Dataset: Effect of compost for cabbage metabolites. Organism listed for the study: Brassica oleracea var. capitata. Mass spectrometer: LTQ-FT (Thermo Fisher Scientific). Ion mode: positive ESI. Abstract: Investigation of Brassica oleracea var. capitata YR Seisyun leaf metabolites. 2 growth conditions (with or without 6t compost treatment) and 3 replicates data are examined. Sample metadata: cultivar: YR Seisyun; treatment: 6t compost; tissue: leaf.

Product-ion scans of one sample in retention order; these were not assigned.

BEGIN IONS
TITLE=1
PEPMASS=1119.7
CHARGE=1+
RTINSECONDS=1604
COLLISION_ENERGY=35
445.3 24
610.7 54
648.4 31
799.5 57
953.4 100
1005.8 27
1034.7 34
END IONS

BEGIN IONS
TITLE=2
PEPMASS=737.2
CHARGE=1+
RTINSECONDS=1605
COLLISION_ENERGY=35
207.1 76
351.1 39
355.1 19
369.1 100
385.0 28
421.1 21
565.1 31
575.1 29
583.0 18
701.0 18
END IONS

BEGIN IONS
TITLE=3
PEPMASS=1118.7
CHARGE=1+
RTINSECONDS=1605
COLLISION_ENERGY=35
914.3 19
920.3 57
930.8 15
956.4 45
998.5 34
1066.3 40
1077.5 100
1102.2 43
END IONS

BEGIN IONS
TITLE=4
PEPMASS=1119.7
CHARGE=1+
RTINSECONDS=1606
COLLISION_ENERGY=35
368.0 87
628.8 64
745.7 48
785.0 100
795.3 59
868.5 70
957.1 61
1021.2 47
1037.2 95
1100.8 59
END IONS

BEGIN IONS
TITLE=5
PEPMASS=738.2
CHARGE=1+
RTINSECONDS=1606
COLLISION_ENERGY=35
207.2 72
208.2 70
351.1 37
369.3 100
370.2 59
547.2 35
576.0 64
584.2 32
681.2 31
702.1 30
END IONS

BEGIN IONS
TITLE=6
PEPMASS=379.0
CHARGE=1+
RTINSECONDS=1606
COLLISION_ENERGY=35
309.9 29
311.0 100
END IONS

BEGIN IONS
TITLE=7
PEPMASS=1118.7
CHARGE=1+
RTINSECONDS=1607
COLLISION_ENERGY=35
576.6 7
602.5 5
707.0 11
894.4 21
907.5 87
977.2 5
1054.3 20
1091.6 9
1101.3 100
1103.7 14
END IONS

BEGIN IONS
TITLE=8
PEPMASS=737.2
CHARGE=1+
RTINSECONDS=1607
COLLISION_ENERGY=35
207.1 68
351.2 41
355.2 21
369.1 100
385.1 30
421.1 28
547.0 22
565.2 25
574.9 24
583.1 17
END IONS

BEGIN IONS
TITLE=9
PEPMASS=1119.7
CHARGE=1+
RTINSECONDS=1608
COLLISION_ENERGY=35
670.2 43
737.0 17
810.3 67
838.0 100
965.3 86
968.4 32
1020.8 14
1041.3 29
1071.5 34
1100.6 46
END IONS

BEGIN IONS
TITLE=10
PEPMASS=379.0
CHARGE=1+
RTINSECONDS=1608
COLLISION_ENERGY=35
310.0 34
311.0 100
END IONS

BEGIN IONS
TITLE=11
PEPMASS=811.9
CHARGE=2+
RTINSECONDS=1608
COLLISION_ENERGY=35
666.7 14
680.3 49
681.0 23
722.9 16
736.8 100
737.5 50
788.6 31
793.8 12
1165.6 19
1166.6 9
END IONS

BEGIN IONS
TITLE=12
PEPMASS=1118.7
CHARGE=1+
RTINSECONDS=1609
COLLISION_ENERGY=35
566.3 28
578.4 100
781.8 41
894.4 19
956.7 25
1077.5 23
1118.4 19
END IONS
